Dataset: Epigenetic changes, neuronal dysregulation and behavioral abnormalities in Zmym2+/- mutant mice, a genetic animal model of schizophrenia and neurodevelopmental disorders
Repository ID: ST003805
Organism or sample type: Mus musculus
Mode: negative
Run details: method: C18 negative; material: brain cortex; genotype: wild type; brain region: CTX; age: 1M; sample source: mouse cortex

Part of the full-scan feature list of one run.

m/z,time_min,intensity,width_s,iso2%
386.096,8.41,5.8e5,5,-
88.988,8.41,5.1e5,10,-
89.024,8.41,1.1e6,2,-
349.238,8.42,8.5e5,2,-
435.236,8.42,6.2e5,2,-
235.134,8.42,5.7e5,2,-
331.227,8.42,4.9e5,2,-
385.092,8.42,2.6e6,5,-
118.918,8.42,9.7e5,1,-
365.233,8.42,3.5e5,3,-
140.986,8.43,5.5e5,5,-
112.986,8.45,9.9e5,1,-
118.918,8.46,1.0e6,2,-
89.024,8.48,1.2e6,8,-
112.986,8.48,1.1e6,4,-
122.976,8.48,9.6e5,4,-
96.969,8.50,3.5e5,5,-
122.976,8.51,1.0e6,1,-
88.988,8.51,4.4e5,2,-
140.986,8.54,5.7e5,5,-
118.918,8.54,1.2e6,6,-
112.986,8.56,1.2e6,3,-
144.923,8.56,3.3e5,374,-
122.976,8.57,1.0e6,3,-
96.969,8.60,3.6e5,4,-
315.181,8.61,1.3e6,4,2
140.986,8.61,4.7e5,1,-
387.286,8.62,8.1e5,3,3
118.927,8.62,5.3e5,28,-
112.986,8.62,1.1e6,4,-
89.024,8.62,1.1e6,2,-
140.986,8.63,5.1e5,2,-
112.986,8.65,1.1e6,2,-
118.918,8.65,1.1e6,7,-
140.986,8.67,5.1e5,2,-
112.986,8.69,1.1e6,2,-
122.976,8.69,9.0e5,4,-
118.918,8.70,1.2e6,2,-
243.160,8.70,2.1e6,5,-
140.986,8.71,5.4e5,1,-
89.024,8.71,1.1e6,9,-
118.918,8.72,1.2e6,1,-
112.986,8.73,1.1e6,2,-
88.988,8.73,5.0e5,18,-
140.986,8.75,5.3e5,3,-
112.986,8.76,1.1e6,3,-
122.976,8.77,9.6e5,4,-
481.041,8.78,8.9e5,3,8
118.918,8.79,1.2e6,3,-
89.024,8.79,1.0e6,2,-
96.969,8.80,3.4e5,2,-
140.986,8.82,5.1e5,2,-
118.927,8.83,5.6e5,4,-
112.986,8.85,1.1e6,4,-
140.986,8.86,4.9e5,2,-
270.207,8.87,5.1e5,4,-
112.986,8.88,1.0e6,1,-
122.976,8.88,9.5e5,5,-
118.927,8.88,5.7e5,2,-
140.986,8.88,4.9e5,1,-
122.976,8.91,9.7e5,1,-
140.986,8.91,5.9e5,1,-
118.918,8.91,1.5e6,7,-
112.986,8.91,1.4e6,1,-
89.024,8.91,1.2e6,14,-
98.956,8.91,6.4e5,6,-
87.925,8.91,5.9e5,88,-
88.988,8.91,4.8e5,6,-
118.927,8.93,5.5e5,2,-
118.918,8.93,1.3e6,2,-
122.976,8.93,9.1e5,4,-
96.969,8.94,3.7e5,6,-
118.927,8.96,5.4e5,2,-
140.986,8.96,4.8e5,3,-
152.986,8.97,3.6e5,65,-
118.918,8.98,1.3e6,4,-
140.986,8.98,5.3e5,2,-
96.969,8.98,3.4e5,1,-
112.986,9.01,1.1e6,2,-
122.976,9.01,9.3e5,7,-
118.927,9.01,6.3e5,4,-
96.969,9.01,3.5e5,5,-
112.986,9.05,1.1e6,2,-
229.181,9.05,5.6e5,5,-
213.078,9.06,6.5e5,750,-
243.899,9.08,1.9e6,163,-
112.986,9.08,1.1e6,2,-
245.894,9.08,7.5e5,143,-
118.927,9.08,7.0e5,4,-
115.921,9.08,5.1e5,54,-
88.988,9.08,4.5e5,48,-
325.201,9.09,1.3e6,3,2
89.024,9.11,1.1e6,6,-
112.986,9.15,1.2e6,9,-
122.976,9.15,1.0e6,1,-
118.927,9.15,6.7e5,5,-
122.976,9.18,1.0e6,3,-
140.986,9.18,5.1e5,2,-
96.969,9.18,3.4e5,6,-
118.918,9.19,1.5e6,6,-
89.024,9.20,1.0e6,2,-
140.986,9.21,5.1e5,2,-
109.004,9.21,2.2e6,57,-
118.918,9.21,1.5e6,1,-
118.927,9.21,7.3e5,7,-
98.956,9.23,5.5e5,129,-
89.024,9.23,1.1e6,6,-
118.918,9.24,1.5e6,2,-
118.918,9.26,1.5e6,1,-
122.976,9.26,9.4e5,4,-
140.986,9.27,5.1e5,5,-
100.933,9.27,5.4e5,56,-
118.918,9.28,1.5e6,5,-
293.175,9.32,1.3e6,6,-
112.986,9.32,1.1e6,2,-
89.024,9.32,1.0e6,1,-
118.927,9.32,7.9e5,7,-
140.986,9.33,4.4e5,1,-
122.976,9.34,9.1e5,3,-
89.024,9.35,1.0e6,2,-
140.986,9.37,4.5e5,2,-
118.918,9.39,1.6e6,5,-
112.986,9.39,1.1e6,4,-
140.986,9.39,5.4e5,6,-
118.927,9.40,7.9e5,2,-
89.024,9.41,9.7e5,3,-
112.986,9.41,9.6e5,1,-
122.976,9.41,9.3e5,6,-
257.175,9.42,1.9e6,3,-
96.969,9.43,3.3e5,3,-
118.927,9.45,7.9e5,2,-
118.918,9.46,1.7e6,5,-
112.986,9.46,1.2e6,6,-
89.024,9.46,1.0e6,2,-
118.927,9.46,8.2e5,2,-
89.024,9.48,9.9e5,2,-
122.976,9.50,9.4e5,4,-
140.986,9.51,4.3e5,2,-
89.024,9.53,1.0e6,1,-
329.197,9.54,3.4e5,3,-
122.976,9.55,9.0e5,2,-
112.986,9.55,1.1e6,3,-
89.024,9.55,9.4e5,1,-
118.927,9.55,7.9e5,2,-
118.918,9.56,1.7e6,3,-
140.986,9.56,5.3e5,2,-
118.918,9.58,1.7e6,1,-
309.170,9.58,1.3e6,7,-
112.985,9.59,1.0e6,1,-
140.986,9.59,4.2e5,2,-
89.024,9.62,9.5e5,2,-
112.986,9.62,1.0e6,3,-
140.986,9.62,4.5e5,2,-
118.918,9.63,1.7e6,3,-
122.976,9.64,9.7e5,7,-
118.927,9.64,9.0e5,3,-
134.894,9.64,7.6e5,123,-
188.971,9.64,6.6e5,295,-
121.999,9.64,4.1e5,88,-
115.921,9.64,4.9e5,41,-
112.985,9.66,1.1e6,2,-
129.976,9.66,5.2e5,17,-
118.927,9.66,8.9e5,3,-
96.969,9.67,3.3e5,6,-
89.024,9.68,9.8e5,3,-
112.986,9.69,1.0e6,2,-
189.128,9.69,4.1e5,3,-
118.918,9.70,1.9e6,7,-
329.212,9.70,7.5e5,3,-
140.986,9.70,4.7e5,4,-
415.209,9.70,4.0e5,3,-
89.024,9.70,9.2e5,3,-
233.118,9.70,4.6e5,3,-
118.927,9.70,8.3e5,2,-
224.165,9.71,3.5e5,3,-
112.986,9.72,1.1e6,2,-
129.976,9.72,5.3e5,45,-
122.976,9.77,8.8e5,1,-
112.986,9.78,9.5e5,2,-
118.927,9.78,9.1e5,5,-
140.986,9.79,4.4e5,2,-
112.986,9.80,1.1e6,3,-
122.976,9.80,9.9e5,6,-
89.024,9.80,9.8e5,4,-
243.196,9.81,2.1e6,3,-
118.918,9.81,1.8e6,5,-
118.927,9.81,8.7e5,2,-
195.139,9.82,5.0e5,8,-
116.925,9.82,3.3e5,5,-
88.988,9.83,4.0e5,63,-
239.128,9.84,6.1e5,8,-
96.969,9.84,3.6e5,2,-
112.986,9.85,1.1e6,2,-
89.024,9.85,9.0e5,1,-
140.986,9.85,4.5e5,2,-
150.963,9.86,3.3e5,78,-
118.927,9.86,9.2e5,7,-
287.222,9.86,4.5e5,3,-
121.999,9.86,4.3e5,6,-
202.941,9.86,4.1e5,305,-
